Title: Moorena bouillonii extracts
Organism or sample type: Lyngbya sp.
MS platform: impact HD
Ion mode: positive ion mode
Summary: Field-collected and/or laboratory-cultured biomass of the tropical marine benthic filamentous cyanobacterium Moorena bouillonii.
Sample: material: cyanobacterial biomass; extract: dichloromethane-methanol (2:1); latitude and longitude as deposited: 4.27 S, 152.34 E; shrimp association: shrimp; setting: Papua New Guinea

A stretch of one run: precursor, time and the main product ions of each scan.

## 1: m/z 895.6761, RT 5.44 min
{"mzs": [101.0314,111.0892,123.0539,125.0345,127.0496,143.1198,144.1229,149.0732,151.0531,155.0839,157.0640,158.0672,169.0808,183.0821,203.0899,209.1001,227.1842,235.1175,241.1277,247.1901,253.2018,261.1359,267.1461,279.2188,293.1645,305.2366,319.1814,345.1970], "intensities": [1220,1747,851,1747,902,9365,788,671,560,998,10000,974,488,1829,670,952,917,878,2435,557,1046,736,1514,1157,1677,988,980,549]}

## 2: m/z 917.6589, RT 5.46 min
{"mzs": [917.6584], "intensities": [10000]}

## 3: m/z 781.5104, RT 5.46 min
{"mzs": [185.0221,301.0792,373.1026,385.1769,413.2087,457.2004,487.3719,495.2907,496.2934,554.3039,567.3127,568.3176,586.2969,595.3443,609.3625,623.3769,637.3926,638.3981,665.4262,666.4313,679.4016,695.4348,707.4352,708.4388,709.4414,763.4993,764.5040,781.5100], "intensities": [405,867,672,605,948,479,491,2238,637,886,2627,898,474,428,630,556,900,452,602,525,830,452,8267,3413,911,1541,776,10000]}

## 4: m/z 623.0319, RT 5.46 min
{"mzs": [269.9247,289.9314,331.9440,351.9519,353.9476,393.9636,395.9604,413.9710,415.9677,455.9826,457.9796,475.9897,477.9859,540.0042,541.0071,558.0145,623.0319], "intensities": [382,502,902,589,361,1646,404,1177,1036,1431,522,1853,3094,8373,953,2646,10000]}

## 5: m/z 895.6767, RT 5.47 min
{"mzs": [101.0307,111.0891,123.0545,125.0330,127.0494,143.1195,144.1231,155.0840,157.0635,158.0680,175.0920,183.0833,203.0887,209.0993,221.1743,235.1158,241.1277,247.1923,253.2013,261.1338,267.1453,279.2191,293.1635,305.2375,319.1769,345.1962,351.2090,781.5086], "intensities": [1235,2505,649,1763,1052,8755,936,1113,10000,517,612,1831,865,1252,513,869,1791,698,629,649,1655,909,1765,909,782,705,515,820]}

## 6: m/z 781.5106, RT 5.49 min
{"mzs": [185.0229,301.0785,373.1017,385.1760,413.2104,453.2055,457.1980,495.2908,496.2933,554.3049,567.3127,568.3161,581.3305,586.2954,595.3420,609.3589,623.3766,637.3925,638.4016,679.4031,680.4067,695.4368,707.4359,708.4393,709.4440,763.4993,764.5032,781.5099], "intensities": [342,821,494,643,396,504,454,2184,668,800,2069,632,355,446,470,480,359,706,366,2803,1027,394,9556,3843,1010,1655,789,10000]}

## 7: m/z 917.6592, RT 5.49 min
{"mzs": [104.0792,157.0634,161.0361,165.1057,184.0521,510.3901,511.3987,572.3389,782.5145,914.5695,915.6011,917.6576], "intensities": [181,70,51,65,86,289,75,63,53,55,64,10000]}

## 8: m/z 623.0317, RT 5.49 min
{"mzs": [289.9315,291.9272,331.9450,351.9520,353.9460,393.9640,413.9716,415.9667,455.9833,457.9773,475.9897,477.9850,478.9843,540.0041,541.0072,558.0153,559.0166,623.0318], "intensities": [487,349,982,617,380,1743,1068,1028,1418,476,1787,3074,394,8194,917,2795,402,10000]}

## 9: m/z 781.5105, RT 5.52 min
{"mzs": [185.0231,201.0199,301.0785,311.2473,373.1041,385.1760,457.1992,495.2908,496.2946,511.2484,554.3031,555.3080,567.3120,568.3173,581.3292,595.3471,637.3954,638.4011,667.4025,679.4052,680.4079,681.4106,707.4370,708.4398,709.4440,763.5003,764.5023,781.5108], "intensities": [487,395,1038,425,735,956,648,2427,814,467,1043,397,1512,525,461,470,745,539,724,8804,3074,889,6064,2413,580,1953,847,10000]}

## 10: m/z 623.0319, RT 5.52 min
{"mzs": [125.9661,289.9324,290.9165,291.9269,331.9454,351.9511,393.9646,413.9718,415.9672,455.9834,457.9796,475.9911,477.9861,540.0046,541.0063,558.0153,623.0317], "intensities": [354,489,390,357,955,684,1797,1050,1087,1423,484,1920,3140,8213,1049,2797,10000]}

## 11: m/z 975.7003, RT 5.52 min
{"mzs": [621.2440,659.2837,660.2867,675.2789,975.7009], "intensities": [70,326,120,52,10000]}

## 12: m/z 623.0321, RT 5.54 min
{"mzs": [289.9312,331.9444,351.9509,393.9637,413.9718,415.9669,455.9825,475.9895,477.9860,540.0043,541.0067,558.0145,623.0317], "intensities": [460,911,547,1708,1061,1077,1465,1681,3215,8557,950,2581,10000]}

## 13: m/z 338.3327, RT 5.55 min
{"mzs": [69.0359,71.0513,81.0380,83.0540,86.0298,88.0812,95.0575,97.0728,111.0534,114.0646,121.0744,135.0939,142.0992,156.1169,170.1343,171.1364,184.1498,198.1674,199.1709,212.1840,226.2010,240.2163,241.2209,254.2332,268.2523,282.2662,296.2837,338.3333], "intensities": [497,629,615,745,435,3606,841,809,516,538,745,667,831,2671,2529,401,1660,1755,361,1510,1995,1995,487,1699,1396,1278,775,10000]}

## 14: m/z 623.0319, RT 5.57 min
{"mzs": [289.9316,290.9153,331.9449,351.9513,393.9648,395.9606,413.9708,415.9664,455.9826,457.9797,475.9895,477.9854,540.0042,541.0081,558.0159,623.0321], "intensities": [552,362,871,658,1614,398,1164,1152,1390,572,1710,3067,8139,841,2603,10000]}

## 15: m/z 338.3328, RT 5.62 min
{"mzs": [69.0359,71.0518,83.0551,88.0817,93.0402,97.0363,100.0461,107.0555,109.0742,114.0627,121.0740,135.0926,142.0989,156.1160,163.1274,170.1329,184.1504,185.1548,198.1680,212.1841,226.1998,240.2174,254.2331,255.2394,268.2490,282.2683,296.2828,338.3328], "intensities": [421,647,663,2812,534,385,425,428,403,507,387,656,1195,2340,385,2681,2612,480,2256,1548,1670,1371,1696,425,2078,1000,822,10000]}

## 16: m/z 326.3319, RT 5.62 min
{"mzs": [88.0446,102.0626,116.0795,158.1324,172.1485,256.2499,257.2532,326.3320], "intensities": [244,263,132,188,120,5093,899,10000]}

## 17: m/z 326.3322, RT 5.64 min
{"mzs": [88.0447,102.0625,116.0803,158.1322,172.1492,256.2498,257.2530,326.3322], "intensities": [279,259,120,188,144,4973,769,10000]}

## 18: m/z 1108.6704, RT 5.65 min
{"mzs": [116.0434,128.0805,156.0788,199.1254,213.1440,243.1553,481.2455,495.2799,509.2481,527.2597,598.3496,659.2851,660.2897,661.2918,737.4516,808.4355,822.4521,822.5051,838.4452,840.4576,840.5145,841.5172,846.5157,862.5031,1074.6656,1090.6584,1091.6566,1108.6704], "intensities": [1129,787,2703,876,1372,895,886,1017,1058,708,756,10000,4541,1183,1296,818,768,1011,648,606,2272,1239,768,766,836,826,637,1993]}

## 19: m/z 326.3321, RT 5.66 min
{"mzs": [88.0451,102.0627,116.0799,144.1151,158.1321,256.2498,257.2531,326.3320], "intensities": [306,302,134,117,184,5122,900,10000]}

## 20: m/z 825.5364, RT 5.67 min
{"mzs": [243.0686,325.2645,339.2022,487.3240,509.3062,510.3094,511.3123,583.3082,584.3137,598.3314,599.3347,651.4084,652.4116,667.4025,668.4053,681.4158,695.4340,696.4329,709.4156,723.4277,724.4365,751.4625,752.4649,753.4745,807.5243,808.5292,823.5055,825.5369], "intensities": [371,500,459,582,7021,2213,523,3047,1173,1531,508,1798,609,1038,469,903,1437,439,648,905,576,2189,931,369,1002,500,403,10000]}

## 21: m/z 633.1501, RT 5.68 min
{"mzs": [223.0470,225.0294,299.0520,301.0509,355.0626,356.0625,357.0598,422.2406,459.2158,473.2303,485.2339,486.2029,499.2085,503.2416,515.2418,531.2378,549.2825,559.2690,560.2720,577.2770,578.2862,587.2646,588.2663,591.2910,605.2779,619.2910,620.2936,633.1493], "intensities": [302,271,286,291,515,522,823,248,467,514,324,252,327,473,350,385,718,10000,1494,321,298,2467,368,344,470,6426,1019,5176]}

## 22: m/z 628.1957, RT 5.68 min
{"mzs": [73.0141,149.0213,167.0329,207.0140,223.0470,224.0480,225.0272,266.9846,281.0401,284.9978,285.9987,286.9948,297.0728,299.0503,300.0505,301.0495,341.0061,355.0615,356.0614,357.0609,359.0197,360.0214,361.0174,371.0936,372.0950,373.0801,429.0826,625.0347], "intensities": [588,556,612,486,4397,1217,2194,1014,1008,3076,787,483,701,3748,1101,499,449,10000,2920,1936,2339,566,465,1776,717,524,673,376]}

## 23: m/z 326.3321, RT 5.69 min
{"mzs": [88.0448,102.0626,116.0804,144.1151,158.1318,172.1490,256.2498,257.2530,326.3321], "intensities": [373,279,138,114,187,105,5156,897,10000]}

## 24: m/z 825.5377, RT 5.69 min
{"mzs": [185.0220,243.0703,325.2639,326.2664,339.2042,487.3224,509.3058,510.3074,526.3096,583.3080,584.3136,598.3326,599.3344,639.3733,651.4070,652.4113,667.4050,668.4053,681.4195,711.4326,712.4390,723.4321,724.4328,751.4641,752.4653,807.5297,808.5317,825.5378], "intensities": [394,346,806,431,348,544,7017,1912,525,3210,1017,1558,336,420,2522,938,1349,468,782,394,353,2336,933,1312,614,1191,435,10000]}

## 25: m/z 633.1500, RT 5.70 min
{"mzs": [73.0136,223.0470,224.0481,225.0443,226.0257,227.0247,283.0363,284.9980,285.9989,286.9967,299.0523,300.0505,301.0491,355.0612,356.0620,357.0592,358.0586,359.0206,360.0189,361.0189,373.0902,503.2468,559.2698,560.2758,587.2667,605.2755,619.2893,633.1498], "intensities": [241,826,379,446,220,207,215,430,301,610,586,379,657,723,666,1920,481,277,228,341,316,219,2800,360,776,231,1752,10000]}

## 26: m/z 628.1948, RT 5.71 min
{"mzs": [73.0132,149.0215,167.0349,207.0134,223.0474,224.0486,225.0271,226.0282,266.9871,281.0386,284.9973,285.9986,286.9962,297.0712,299.0504,300.0509,301.0497,341.0086,355.0615,356.0618,357.0594,359.0198,360.0207,361.0179,371.0933,372.0930,373.0781,429.0833], "intensities": [818,724,684,457,5405,955,2261,478,944,1060,3149,791,463,600,4065,1165,605,595,10000,3245,1875,2471,782,486,1819,723,693,591]}

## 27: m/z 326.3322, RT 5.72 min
{"mzs": [88.0449,102.0626,116.0805,144.1148,158.1316,172.1489,256.2498,257.2533,326.3321], "intensities": [283,275,110,106,190,117,5010,851,10000]}

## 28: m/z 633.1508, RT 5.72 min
{"mzs": [73.0139,167.0347,223.0469,224.0479,225.0315,227.0250,284.9973,285.9991,286.9977,299.0515,300.0513,301.0491,355.0611,356.0630,357.0597,358.0608,359.0241,359.0516,361.0163,371.0920,373.0899,503.2403,559.2707,560.2680,587.2651,592.2684,619.2911,633.1504], "intensities": [206,188,688,401,403,303,461,203,556,706,429,518,863,620,1532,385,229,189,414,180,269,285,1234,188,375,191,811,10000]}

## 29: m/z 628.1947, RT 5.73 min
{"mzs": [73.0139,149.0218,167.0345,207.0148,223.0477,224.0471,225.0273,266.9861,281.0389,284.9980,285.9974,286.9950,297.0709,299.0511,300.0516,301.0493,341.0102,355.0615,356.0626,357.0588,359.0205,360.0218,361.0195,371.0931,372.0952,373.0784,429.0832,625.0366], "intensities": [818,709,692,434,5234,833,2372,1212,1344,3940,903,583,721,4460,972,812,509,10000,3257,1769,2396,686,548,1681,527,733,856,405]}

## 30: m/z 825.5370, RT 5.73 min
{"mzs": [243.0691,325.2631,326.2682,339.2043,487.3245,509.3057,510.3093,558.2969,583.3071,584.3131,598.3300,599.3335,639.3782,651.4100,652.4146,667.4059,668.4083,681.4208,682.4232,709.4189,711.4337,723.4324,724.4355,725.4356,807.5276,808.5291,823.5135,825.5361], "intensities": [482,638,564,395,378,7095,2427,316,2844,930,1208,457,363,1805,622,778,435,781,372,313,381,6025,2302,669,818,596,303,10000]}

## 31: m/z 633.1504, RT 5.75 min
{"mzs": [73.0137,223.0471,224.0477,225.0445,227.0255,282.0419,284.9977,286.0010,286.9950,299.0514,300.0505,301.0485,343.0039,355.0615,356.0626,357.0601,358.0586,359.0206,359.0507,361.0185,371.0958,372.0951,373.0892,503.2391,559.2679,587.2690,619.2900,633.1494], "intensities": [173,786,253,612,229,205,379,213,591,569,424,677,203,851,613,1422,385,207,187,437,181,168,261,202,748,201,578,10000]}

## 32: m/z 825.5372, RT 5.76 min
{"mzs": [243.0683,321.1936,325.2646,326.2639,339.2037,487.3217,509.3060,510.3086,511.3119,526.3080,583.3096,584.3122,598.3318,599.3361,639.3694,651.4107,652.4100,667.4086,668.4078,681.4166,711.4296,723.4312,724.4347,725.4356,726.4432,807.5250,808.5263,825.5355], "intensities": [294,279,685,267,267,312,7310,1885,446,318,2455,658,765,376,223,1392,608,690,269,367,451,9014,3665,1079,314,1035,476,10000]}

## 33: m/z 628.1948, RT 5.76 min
{"mzs": [73.0136,149.0220,167.0348,207.0173,223.0478,224.0482,225.0270,226.0288,266.9854,281.0391,284.9966,285.9974,286.9952,297.0718,299.0512,300.0495,301.0491,341.0109,355.0619,356.0626,357.0593,359.0203,360.0208,361.0216,371.0928,372.0954,373.0792,429.0840], "intensities": [876,464,630,511,4949,930,3223,573,1058,1211,4739,1383,544,659,4810,1547,653,637,10000,3442,1876,2292,828,511,1763,503,454,642]}

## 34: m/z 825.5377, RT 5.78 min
{"mzs": [237.0977,321.1952,325.2642,326.2681,509.3047,510.3095,511.3121,583.3115,651.4081,723.4306,724.4357,725.4399,726.4454,807.5245,808.5306,823.5123,825.5374], "intensities": [283,284,663,279,4832,1357,285,283,267,10000,4197,848,249,736,407,268,6821]}

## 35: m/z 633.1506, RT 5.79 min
{"mzs": [163.0884,165.1043,173.1112,223.0439,356.0627,357.0598,361.0173,502.2391,503.2413,504.2390,545.2520,546.2563,549.2821,559.2702,587.2641,590.3510,591.2957,592.2695,592.3012,593.2802,605.2725,606.3440,607.3445,619.2913,631.2842,631.4600,631.4974,633.1501], "intensities": [944,1895,975,1604,1069,2209,936,1100,5396,1627,2240,1014,1171,8970,4048,1753,2084,1250,1620,944,1187,1360,1022,6982,1321,1556,1203,10000]}

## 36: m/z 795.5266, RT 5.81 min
{"mzs": [185.0234,201.0188,301.0787,315.0928,373.1023,385.1762,413.2120,429.1707,443.1834,509.3047,510.3095,511.2484,568.3201,581.3276,582.3329,595.3463,609.3543,623.3783,651.4091,652.4127,681.4216,693.4197,694.4269,721.4484,722.4532,777.5132,778.5200,795.5258], "intensities": [674,618,1531,470,1240,1520,370,405,451,2856,702,581,869,2766,614,633,553,587,1089,668,512,2939,1366,2542,958,1409,897,10000]}

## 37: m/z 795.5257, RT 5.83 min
{"mzs": [185.0232,301.0786,373.1042,385.1754,389.2611,443.1817,509.3051,510.3061,511.2519,568.3199,581.3295,582.3303,595.3453,600.3117,609.3588,623.3754,651.4058,652.4152,681.4191,693.4200,694.4246,695.4301,721.4520,722.4497,777.5125,778.5211,793.4224,795.5261], "intensities": [637,1567,1033,1143,657,430,2429,823,528,737,1383,428,557,565,491,518,1066,639,676,6284,2605,622,3081,1271,1541,970,450,10000]}

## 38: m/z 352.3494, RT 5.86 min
{"mzs": [69.0353,71.0526,83.0530,85.0695,88.0816,93.0402,97.0695,100.0459,107.0584,109.0716,114.0652,135.0910,142.1003,149.1110,156.1153,170.1334,171.1373,184.1508,198.1668,212.1841,226.2003,240.2158,254.2323,268.2517,282.2686,296.2834,310.3005,352.3496], "intensities": [418,539,481,233,1311,375,229,263,280,252,602,354,547,280,2019,1465,308,1709,1393,810,426,394,573,432,764,307,291,10000]}

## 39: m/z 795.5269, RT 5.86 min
{"mzs": [185.0220,201.0194,301.0798,373.1006,385.1746,389.2598,443.1839,509.3047,510.3075,511.2482,568.3218,581.3303,582.3331,593.3099,595.3432,600.3057,609.3625,623.3745,651.4061,652.4151,681.4190,693.4196,694.4232,695.4321,721.4568,777.5150,778.5165,795.5259], "intensities": [701,415,1226,1044,931,556,319,2188,607,578,451,1193,495,402,473,365,481,378,687,381,753,9829,3804,683,329,1638,805,10000]}

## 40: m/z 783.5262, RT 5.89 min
{"mzs": [301.0775,325.2639,373.1059,393.2907,413.2098,413.2628,414.2126,489.3875,497.3065,498.3077,527.2826,569.3290,570.3341,583.3436,605.4775,611.3743,625.3942,639.4082,667.4406,668.4456,697.4508,709.4528,710.4570,711.4583,765.5161,766.5176,781.5081,783.5265], "intensities": [448,2445,792,1240,1489,540,511,1183,2410,815,532,3313,1115,537,795,753,695,648,837,491,684,7397,2769,653,1750,824,786,10000]}

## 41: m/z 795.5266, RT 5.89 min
{"mzs": [247.1180,301.0776,325.2624,373.1010,385.1790,425.1717,495.2952,509.3050,510.3089,568.3170,581.3273,593.3167,594.3170,595.3276,651.4103,652.4129,681.4174,693.4202,694.4247,695.4268,696.4252,777.5153,778.5239,793.4774,793.5297,795.5275], "intensities": [228,486,218,369,327,272,286,1578,507,269,631,568,252,346,369,241,535,10000,4097,1063,306,1133,605,299,284,6050]}

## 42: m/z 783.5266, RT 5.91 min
{"mzs": [185.0233,325.2637,373.1039,393.2903,394.2934,413.2089,413.2611,414.2635,453.2029,489.3881,497.3064,498.3101,527.2838,569.3294,570.3331,605.4772,611.3793,625.3949,639.4089,667.4398,697.4479,709.4526,710.4547,711.4608,765.5182,766.5205,781.5132,783.5261], "intensities": [442,1608,597,2462,627,1218,1390,440,491,652,2003,685,454,2610,868,493,587,507,562,815,714,9438,3909,1100,1436,735,1344,10000]}

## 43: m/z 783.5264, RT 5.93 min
{"mzs": [301.0791,315.0969,325.2643,373.1048,393.2907,394.2931,413.2089,413.2598,414.2627,453.2060,489.3894,497.3048,498.3088,527.2810,569.3286,570.3319,611.3763,625.3896,639.4083,667.4399,697.4513,709.4518,710.4554,711.4615,765.5128,766.5149,781.5128,783.5259], "intensities": [445,537,1080,595,6953,1582,1019,3540,948,553,722,2395,471,721,2668,1164,578,464,482,726,559,9048,3918,811,1644,654,2499,10000]}

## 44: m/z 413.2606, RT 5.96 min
{"mzs": [105.0414,107.0570,109.0727,119.0591,147.0925,157.0801,157.1232,159.0954,161.1108,170.9856,174.1291,181.0618,188.9963,296.1729,301.1295,302.1327,411.3411,413.2592], "intensities": [255,384,486,458,244,390,244,438,448,794,685,278,2247,221,4829,754,251,10000]}

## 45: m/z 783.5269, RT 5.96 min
{"mzs": [301.0786,301.1299,325.2646,373.1013,393.2914,394.2948,395.2977,413.2606,414.2636,453.2074,495.2924,497.3056,527.2821,569.3271,570.3358,639.4086,653.3874,681.4156,682.4164,697.4502,709.4523,710.4550,711.4617,712.4594,765.5145,766.5203,781.5099,783.5236], "intensities": [370,475,353,298,7983,1711,274,3945,1172,463,448,1294,638,622,253,361,576,914,421,338,10000,4058,966,258,1095,667,4285,6260]}

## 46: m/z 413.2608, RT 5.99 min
{"mzs": [83.0547,91.0240,98.0299,109.0727,121.0367,123.0164,135.0892,156.1166,157.0786,159.0937,170.9827,174.1285,188.9973,301.1308,302.1323,395.3519,411.1952,411.3184,413.2591], "intensities": [437,371,324,310,437,441,329,451,535,634,1272,977,2812,5215,995,357,423,390,10000]}

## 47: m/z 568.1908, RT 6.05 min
{"mzs": [73.0145,149.0223,167.0353,213.1777,223.0483,224.0484,225.0269,226.0267,237.0647,238.0655,239.0670,266.9865,281.0403,282.0395,283.0356,284.9987,285.9950,297.0683,299.0504,300.0502,301.0479,344.9626,355.0602,356.0603,357.0594,359.0202,371.0916,415.0297], "intensities": [498,1229,1671,726,3428,898,3623,500,10000,2430,766,1001,2266,819,546,2356,723,523,8120,2119,1608,1183,7227,1742,1274,1282,1409,518]}

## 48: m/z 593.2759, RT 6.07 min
{"mzs": [421.2314,452.2167,475.2448,492.2157,503.2412,504.2447,505.2441,521.2878,549.2845,550.2874,551.2895,565.2808,566.2817,593.2747], "intensities": [357,246,242,363,9731,3560,704,432,4019,1737,359,731,250,10000]}

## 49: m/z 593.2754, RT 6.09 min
{"mzs": [421.2330,452.2166,475.2468,488.2180,492.2134,503.2413,504.2449,505.2436,521.2902,549.2842,550.2877,551.2894,565.2780,566.2831,593.2747], "intensities": [289,286,280,204,315,9912,3562,656,414,3862,1716,335,784,311,10000]}

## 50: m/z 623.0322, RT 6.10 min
{"mzs": [289.9312,331.9441,351.9520,393.9634,413.9714,415.9661,455.9835,457.9783,475.9896,477.9851,478.9827,540.0037,541.0064,558.0143,561.2852,562.2883,621.3068,623.0314], "intensities": [505,874,625,1789,1020,1041,1454,514,1781,2768,368,7716,926,2517,1219,499,2401,10000]}

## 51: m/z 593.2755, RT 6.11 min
{"mzs": [420.2253,421.2331,452.2167,475.2466,488.2181,492.2134,503.2419,504.2450,505.2448,521.2880,522.2933,549.2853,550.2885,551.2917,565.2807,566.2838,593.2755], "intensities": [210,345,325,267,234,373,10000,3645,674,457,204,4236,1691,320,759,272,9678]}
